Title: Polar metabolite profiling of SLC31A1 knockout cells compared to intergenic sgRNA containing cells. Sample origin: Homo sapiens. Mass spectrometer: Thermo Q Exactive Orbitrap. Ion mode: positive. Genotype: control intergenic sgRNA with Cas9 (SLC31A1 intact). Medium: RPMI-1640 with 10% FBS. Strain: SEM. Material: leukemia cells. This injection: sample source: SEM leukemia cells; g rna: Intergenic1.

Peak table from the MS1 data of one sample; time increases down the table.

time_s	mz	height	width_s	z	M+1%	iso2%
1083	937.775	6.0e5	10	-	-	-
1083	758.818	5.9e5	13	-	-	-
1083	817.720	5.3e5	10	-	-	-
1083	466.855	4.9e5	14	-	-	-
1083	886.763	4.5e5	11	-	-	-
1083	677.812	4.3e5	9	1	47	-
1083	413.860	4.2e5	11	-	-	-
1083	877.745	4.1e5	10	-	-	-
1083	835.756	4.0e5	11	-	-	-
1083	862.810	4.0e5	16	-	-	-
1083	187.126	3.4e5	6	-	-	-
1083	679.270	3.2e5	9	-	-	-
1083	792.293	3.1e5	7	-	-	-
1083	526.831	2.9e5	22	-	-	-
1083	316.920	2.8e5	16	-	-	-
1083	248.931	2.7e5	14	-	-	-
1083	812.301	2.6e5	20	-	-	-
1083	896.284	2.4e5	10	2	67	-
1083	378.879	2.3e5	24	-	-	-
1084	354.895	1.9e6	18	-	-	-
1084	782.773	1.7e6	17	1	11	-
1084	698.764	1.7e6	16	1	12	16
1084	760.791	1.5e6	17	-	-	-
1084	212.033	1.4e6	28	-	-	-
1084	804.756	1.3e6	16	1	13	-
1084	342.886	1.3e6	20	-	-	-
1084	696.818	1.3e6	13	1	13	-
1084	398.884	1.1e6	20	-	-	-
1084	572.805	1.0e6	11	-	-	-
1084	541.820	9.7e5	16	-	-	-
1084	466.841	9.2e5	16	-	-	-
1084	811.801	9.0e5	15	-	-	-
1084	623.828	8.4e5	17	1	25	-
1084	791.792	8.2e5	15	-	-	-
1084	519.839	7.8e5	17	-	-	-
1084	784.733	6.9e5	10	-	-	-
1084	601.847	6.2e5	16	-	-	-
1084	583.810	5.2e5	18	-	-	-
1084	824.765	4.6e5	9	-	-	-
1084	633.849	4.4e5	21	1	62	-
1084	926.784	4.0e5	14	-	-	-
1084	897.755	3.8e5	15	-	-	-
1084	848.717	3.8e5	14	-	-	-
1084	976.664	3.7e5	17	-	-	-
1084	855.763	3.6e5	21	-	-	-
1084	105.042	3.4e5	20	-	-	-
1084	910.720	3.4e5	11	-	-	-
1084	404.886	3.3e5	18	-	-	-
1084	697.320	3.0e5	9	2	53	-
1084	865.284	3.0e5	16	-	-	-
1084	582.339	2.9e5	13	-	-	-
1084	140.068	2.7e5	28	-	-	-
1084	803.284	2.4e5	11	-	-	-
1084	939.746	2.4e5	16	-	-	-
1084	686.329	2.2e5	21	-	-	-
1084	559.855	2.2e5	18	-	-	-
1085	906.775	2.4e6	15	-	-	-
1085	720.773	2.1e6	15	1	11	-
1085	212.936	2.1e6	23	-	-	-
1085	928.756	1.6e6	14	-	-	-
1085	605.792	1.3e6	15	-	-	-
1085	499.827	1.2e6	15	-	-	-
1085	707.810	1.2e6	17	-	-	-
1085	678.767	1.0e6	13	-	-	-
1085	731.751	9.9e5	14	-	-	-
1085	826.738	8.7e5	14	-	-	-
1085	749.800	8.5e5	17	-	-	-
1085	778.828	8.2e5	17	-	-	-
1085	718.800	8.1e5	10	-	-	-
1085	875.773	7.7e5	15	-	-	-
1085	959.755	6.8e5	11	-	-	-
1085	729.791	6.4e5	10	-	-	-
1085	870.700	5.5e5	14	-	-	-
1085	674.836	5.2e5	14	-	-	-
1085	274.935	5.0e5	22	-	-	-
1085	739.813	4.9e5	11	-	-	-
1085	667.791	4.9e5	10	-	-	-
1085	946.790	4.2e5	13	-	-	-
1085	213.146	3.9e5	22	-	-	-
1085	209.972	3.8e5	20	-	-	-
1085	689.773	3.4e5	13	-	-	-
1085	157.084	3.3e5	17	-	-	-
1085	888.737	3.3e5	11	1	69	-
1085	84.963	3.3e5	7	-	-	-
1085	762.763	3.2e5	5	-	-	-
1085	606.294	3.1e5	14	-	-	-
1085	102.974	3.0e5	17	-	-	-
1085	728.320	2.9e5	9	-	-	-
1085	275.034	2.8e5	18	-	-	-
1085	765.237	2.4e5	9	2	105	-
1085	899.728	2.3e5	14	-	-	-
1085	527.886	2.2e5	15	-	-	-
1086	800.810	2.3e6	18	1	14	-
1086	968.774	1.5e6	17	1	17	-
1086	853.792	1.1e6	11	-	-	-
1086	169.980	1.1e6	23	-	-	-
1086	780.800	1.0e6	15	-	-	-
1086	643.837	1.0e6	15	-	-	-
1086	625.786	1.0e6	16	1	16	-
1086	234.908	1.0e6	22	-	-	-
1086	382.878	9.6e5	17	-	-	-
1086	665.819	9.5e5	16	-	-	-
1086	561.828	9.4e5	10	-	-	-
1086	274.898	9.3e5	20	-	-	-
1086	742.755	9.2e5	15	-	-	-
1086	234.930	9.1e5	21	-	-	-
1086	274.926	8.6e5	20	-	-	-
1086	895.783	7.6e5	14	-	-	-
1086	539.847	7.3e5	15	-	-	-
1086	954.683	7.1e5	14	-	-	-
1086	950.736	6.9e5	13	-	-	-
1086	917.765	6.6e5	15	-	-	-
1086	128.963	5.7e5	21	-	-	-
1086	128.942	5.3e5	11	-	-	-
1086	509.850	5.0e5	14	1	37	-
1086	813.773	5.0e5	13	-	-	-
1086	528.855	4.4e5	14	-	-	-
1086	465.886	4.2e5	16	-	-	-
1086	358.918	3.9e5	22	-	-	-
1086	740.782	3.9e5	16	-	-	-
1086	908.745	3.1e5	11	-	-	-
1086	519.822	3.1e5	8	-	-	-
1086	320.904	3.0e5	20	-	-	-
1086	885.794	2.9e5	17	-	-	-
1086	970.744	2.6e5	13	-	-	-
1086	708.311	2.6e5	14	-	-	-
1086	719.302	2.5e5	9	-	-	-
1086	793.764	2.4e5	17	-	-	-
1086	549.869	2.3e5	18	-	-	-
1087	341.885	2.1e6	20	-	-	-
1087	213.110	1.1e6	25	-	-	-
1087	844.773	1.1e6	16	-	-	-
1087	603.819	9.0e5	14	-	-	-
1087	319.903	6.7e5	18	-	-	-
1087	435.855	5.7e5	15	-	-	-
1087	866.757	5.0e5	20	-	-	-
1087	497.855	4.3e5	17	-	-	-
1087	655.330	3.2e5	14	-	-	-
1087	234.902	3.1e5	21	-	-	-
1087	274.791	2.8e5	9	-	-	-
1087	876.275	2.7e5	14	-	-	-
1087	739.311	2.6e5	14	-	-	-
1087	484.843	2.3e5	22	-	-	-
1088	234.927	6.6e5	20	-	-	-
1088	403.885	6.2e5	16	-	-	-
1088	128.966	5.2e5	9	-	-	-
1088	274.922	4.8e5	20	-	-	-
1088	464.856	3.7e5	17	-	-	-
1088	781.302	3.4e5	15	-	-	-
1088	477.846	3.4e5	21	-	-	-
1090	425.867	5.8e5	18	-	-	-
1091	84.964	3.4e5	9	-	-	-
1091	235.011	2.8e5	21	-	-	-
1092	128.992	1.5e6	8	-	-	-
1092	166.975	3.8e5	30	-	-	-
1092	235.080	3.3e5	111	-	-	-
1092	252.025	2.5e5	26	-	-	-
1092	484.895	2.3e5	10	-	-	-
1095	180.964	5.0e5	37	-	-	-
1099	128.916	4.5e5	6	-	-	-
1099	140.972	4.3e5	25	-	-	-
1101	462.820	6.1e5	12	-	-	-
1101	128.994	3.5e5	13	-	-	-
1102	356.855	1.7e6	12	1	5	7
1102	396.848	1.0e6	11	-	-	-
1102	144.982	4.6e5	109	-	-	-
1102	334.874	4.3e5	13	-	-	-
1102	502.812	4.1e5	13	-	-	-
1102	568.784	3.7e5	11	-	-	-
1104	418.856	3.0e5	13	-	-	-
1104	440.838	2.4e5	13	-	-	-
1105	268.902	3.0e5	13	-	-	-
1106	184.920	1.8e6	13	-	-	-
1106	162.899	1.1e6	5	-	-	-
1106	224.912	2.9e5	12	-	-	-
1107	412.822	5.1e5	8	-	-	-
1107	478.794	3.7e5	8	-	-	-
1108	266.865	2.0e6	14	1	3	14
1108	306.858	1.4e6	12	1	3	13
1108	372.829	6.9e5	11	-	-	-
1108	350.848	2.4e5	11	-	-	-
1109	78.956	2.3e6	19	-	-	-
1109	494.768	2.4e5	10	-	-	-
1111	200.894	9.2e5	17	-	-	-
1111	388.803	3.8e5	28	-	-	-
1111	428.796	2.9e5	11	-	-	-
1112	136.062	3.6e5	119	-	-	-
1113	282.839	1.2e6	17	1	3	22
1113	322.832	6.8e5	25	-	-	-
1113	104.071	4.3e5	23	-	-	-
1114	216.868	4.0e5	16	-	-	-
1114	404.777	2.6e5	23	-	-	-
1115	298.813	5.8e5	13	-	-	-
1117	96.928	4.7e5	16	-	-	-
1117	243.981	4.3e5	24	-	-	-
1117	252.049	3.8e5	44	-	-	-
1117	332.162	3.3e5	47	-	-	-
1117	277.095	2.5e5	31	1	18	-
1118	338.806	3.8e5	18	-	-	-
1120	251.054	3.4e5	46	-	-	-
1126	104.071	5.9e5	16	-	-	-
1132	89.107	3.8e5	108	-	-	-
1135	171.113	2.3e6	32	-	-	-
1135	152.047	1.3e6	107	-	-	-
1135	129.139	9.0e5	175	-	-	-
1135	234.918	8.8e5	32	-	-	-
1135	290.884	8.1e5	26	-	-	-
1135	72.081	6.4e5	125	1	6	-
1135	274.910	6.2e5	32	-	-	-
1135	356.856	4.5e5	20	-	-	-
1135	340.882	3.6e5	22	-	-	-
1135	168.946	3.4e5	39	-	-	-
1135	396.848	3.2e5	18	-	-	-
1135	160.181	2.4e5	109	-	-	-
1141	154.044	4.0e5	109	-	-	-
1142	172.133	9.7e5	46	-	-	-
1152	228.196	2.4e5	98	-	-	-
1162	172.133	1.1e6	54	-	-	-
1173	171.113	2.4e6	23	-	-	-
1174	276.196	1.1e6	97	-	-	-
1179	171.113	2.3e6	6	-	-	-
1185	296.926	2.3e5	55	-	-	-
1187	102.055	5.9e5	60	1	5	-
1187	162.076	5.5e5	72	-	-	-
1187	180.087	4.2e5	79	-	-	-
1187	120.066	4.2e5	51	-	-	-
1187	194.118	3.0e5	94	-	-	-
1189	123.040	3.3e5	73	-	-	-
1190	190.107	3.6e5	75	-	-	-
1192	143.040	7.5e5	81	-	-	-
1192	193.095	2.9e5	35	-	-	-
1196	213.098	1.7e6	93	-	-	-
1196	214.091	1.1e6	85	-	-	-
1196	261.121	2.7e5	44	-	-	-
1196	155.107	2.3e5	101	-	-	-
1196	297.960	2.2e5	43	-	-	-
1197	104.071	1.3e6	67	1	5	-
1197	351.937	2.4e5	32	-	-	-
1198	239.139	1.5e6	78	-	-	-
